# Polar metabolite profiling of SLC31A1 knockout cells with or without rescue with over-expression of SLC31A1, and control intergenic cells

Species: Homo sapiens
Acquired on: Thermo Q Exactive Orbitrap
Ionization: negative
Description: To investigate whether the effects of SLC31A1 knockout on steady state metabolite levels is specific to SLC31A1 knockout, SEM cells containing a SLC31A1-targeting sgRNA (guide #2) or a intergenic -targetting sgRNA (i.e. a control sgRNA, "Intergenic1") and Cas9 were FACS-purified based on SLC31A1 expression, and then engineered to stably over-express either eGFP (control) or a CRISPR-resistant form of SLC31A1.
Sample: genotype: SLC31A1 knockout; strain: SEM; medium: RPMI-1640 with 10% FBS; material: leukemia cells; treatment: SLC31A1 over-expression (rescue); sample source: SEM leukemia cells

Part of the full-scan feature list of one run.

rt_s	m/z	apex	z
368	148.994	1.5e6	-
368	168.984	8.8e5	-
368	169.008	6.4e5	-
368	83.025	4.8e5	-
368	134.047	4.6e5	-
368	211.018	4.4e5	-
368	82.041	2.6e5	-
370	89.026	6.8e5	-
370	115.021	5.0e5	-
370	157.123	3.9e5	-
370	198.004	3.1e5	-
371	125.036	3.2e5	-
371	814.916	2.9e5	-
373	169.098	2.7e5	-
374	186.045	2.9e6	-
374	167.994	3.8e5	-
374	154.996	3.3e5	-
374	204.086	3.0e5	-
376	152.035	3.2e5	-
376	121.029	2.9e5	-
376	394.764	2.5e5	-
377	426.955	6.5e5	1
377	171.000	3.1e5	-
379	72.993	8.5e5	-
379	301.020	4.6e5	-
379	261.042	4.5e5	-
379	177.040	4.0e5	-
379	395.995	3.5e5	-
381	203.083	2.2e6	-
381	311.169	3.9e5	-
381	325.184	2.6e5	-
382	197.977	3.0e5	-
384	183.013	5.9e5	-
384	153.992	3.6e5	-
384	599.951	2.7e5	-
385	148.044	1.9e6	-
385	148.994	1.2e6	1
385	144.030	3.2e5	-
385	395.995	3.0e5	-
387	154.058	1.6e6	-
387	198.041	4.5e5	-
387	568.982	3.4e5	-
387	199.991	3.0e5	-
390	273.976	6.3e5	-
390	395.180	6.2e5	-
390	275.979	6.2e5	-
390	303.974	6.0e5	-
390	129.019	5.7e5	-
390	422.996	4.7e5	-
390	257.975	3.8e5	-
390	394.915	3.7e5	-
390	395.156	3.5e5	-
390	306.967	3.4e5	-
390	154.003	3.2e5	-
390	277.990	2.9e5	-
390	226.018	2.8e5	-
392	460.901	1.4e6	-
392	198.004	2.6e5	-
395	459.907	5.2e5	-
395	258.921	2.8e5	-
397	394.931	2.7e6	-
397	269.039	2.2e6	1
397	122.991	2.1e6	-
397	275.979	2.0e6	-
397	273.976	1.7e6	-
397	398.967	1.7e6	-
397	228.012	1.6e6	-
397	303.974	1.6e6	-
397	398.956	1.3e6	-
397	132.057	1.3e6	-
397	261.980	1.3e6	-
397	277.943	1.3e6	-
397	261.042	1.3e6	-
397	394.752	1.2e6	-
397	343.966	1.2e6	-
397	372.957	1.1e6	-
397	834.902	1.1e6	1
397	394.923	1.1e6	-
397	379.007	1.1e6	-
397	157.062	9.0e5	-
397	422.996	8.7e5	-
397	261.996	8.5e5	-
397	395.940	8.2e5	-
397	151.981	7.7e5	-
397	395.172	7.7e5	-
397	395.015	7.6e5	-
397	107.991	7.5e5	-
397	87.996	7.4e5	-
397	394.916	6.2e5	-
397	262.988	5.6e5	-
397	321.985	5.6e5	-
397	154.996	5.4e5	-
397	396.933	5.2e5	-
397	297.883	5.1e5	-
397	185.969	4.9e5	-
397	432.920	4.8e5	-
397	99.006	4.5e5	-
397	135.986	4.5e5	-
397	148.052	4.4e5	-
397	226.018	3.7e5	-
